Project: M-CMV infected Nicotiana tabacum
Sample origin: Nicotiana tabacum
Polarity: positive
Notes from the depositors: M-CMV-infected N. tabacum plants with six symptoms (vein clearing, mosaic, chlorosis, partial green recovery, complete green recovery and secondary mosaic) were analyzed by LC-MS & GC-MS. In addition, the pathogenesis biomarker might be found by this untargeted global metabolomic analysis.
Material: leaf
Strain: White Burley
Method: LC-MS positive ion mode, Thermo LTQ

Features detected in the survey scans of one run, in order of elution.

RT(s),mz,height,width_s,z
350,891.9,2.0e4,16,-
350,955.1,2.0e4,5,-
350,504.3,2.0e4,4,-
350,957.9,1.8e4,9,1
350,884.7,1.7e4,8,-
350,859.9,1.6e4,5,-
350,868.3,1.6e4,4,-
350,684.6,1.5e4,11,-
350,789.1,1.4e4,8,-
350,920.1,1.4e4,8,-
350,284.5,1.4e4,3,-
350,730.3,1.2e4,3,-
350,911.9,6.0e4,3,-
350,930.7,5.5e4,6,-
350,949.5,1.6e4,11,1
350,895.8,1.6e4,11,-
350,970.0,1.6e4,3,-
350,890.4,1.5e4,3,-
350,978.7,1.5e4,10,-
350,710.8,1.4e4,4,-
351,935.9,6.3e4,5,1
351,885.6,3.6e4,10,-
351,882.0,3.4e4,16,-
351,930.0,3.4e4,4,-
351,408.4,3.3e4,2,-
351,926.0,2.1e4,9,-
351,95.5,2.0e4,3,-
351,971.6,1.6e4,8,-
351,104.1,1.4e4,13,-
351,965.7,1.3e4,9,-
351,758.3,1.2e4,5,-
351,228.3,4.0e4,2,1
351,929.6,2.7e4,13,-
351,227.1,2.3e4,17,-
351,686.5,1.9e4,3,-
351,244.3,1.6e4,3,-
351,320.2,1.6e4,3,-
351,986.0,1.5e4,5,1
351,724.7,1.5e4,1,1
351,490.4,1.4e4,4,-
351,366.6,1.4e4,3,-
351,944.1,1.4e4,5,-
351,587.6,1.3e4,4,-
351,364.3,1.2e4,2,-
352,429.6,6.2e4,3,1
352,808.4,3.8e4,3,-
352,90.9,3.3e4,30,-
352,789.9,2.3e4,8,1
352,810.5,1.4e4,9,-
352,469.7,1.4e4,3,-
352,289.2,1.3e4,7,-
352,186.2,1.3e4,12,-
352,359.7,1.2e4,3,-
352,922.0,1.2e4,8,-
352,86.4,3.4e4,3,-
352,360.4,3.0e4,4,-
352,935.3,2.5e4,6,-
352,876.2,2.3e4,4,-
352,980.1,2.1e4,7,1
352,830.8,2.0e4,8,-
352,807.7,1.6e4,4,-
352,915.6,1.5e4,3,-
352,636.0,1.5e4,6,-
352,361.4,1.4e4,4,-
352,747.9,1.2e4,3,1
352,822.1,1.2e4,5,-
353,518.4,4.1e4,2,1
353,702.7,2.8e4,24,-
353,523.7,2.1e4,4,1
353,889.7,2.1e4,15,-
353,977.4,1.6e4,4,-
353,939.9,1.4e4,5,1
353,983.8,1.3e4,8,-
353,864.7,1.2e4,2,-
353,887.6,4.5e4,15,-
353,778.6,3.6e4,2,1
353,322.5,2.9e4,3,-
353,872.8,2.3e4,17,-
353,883.0,2.3e4,4,-
353,775.9,1.8e4,3,-
353,785.8,1.8e4,3,-
353,801.0,1.4e4,3,-
354,835.2,5.1e4,5,-
354,893.0,1.8e4,11,-
354,982.4,1.6e4,3,-
354,898.2,1.5e4,5,-
354,871.0,1.3e4,3,-
354,902.8,5.8e4,13,-
354,862.6,1.8e4,8,-
354,642.3,1.4e4,6,-
354,906.6,3.8e4,12,-
354,431.5,2.4e4,3,-
354,860.7,1.7e4,10,-
354,951.7,1.6e4,7,-
354,875.9,1.6e4,4,-
354,938.8,1.5e4,4,-
354,471.6,1.3e4,2,-
355,973.4,1.9e4,6,-
355,544.4,1.2e4,6,-
355,676.4,1.2e4,6,-
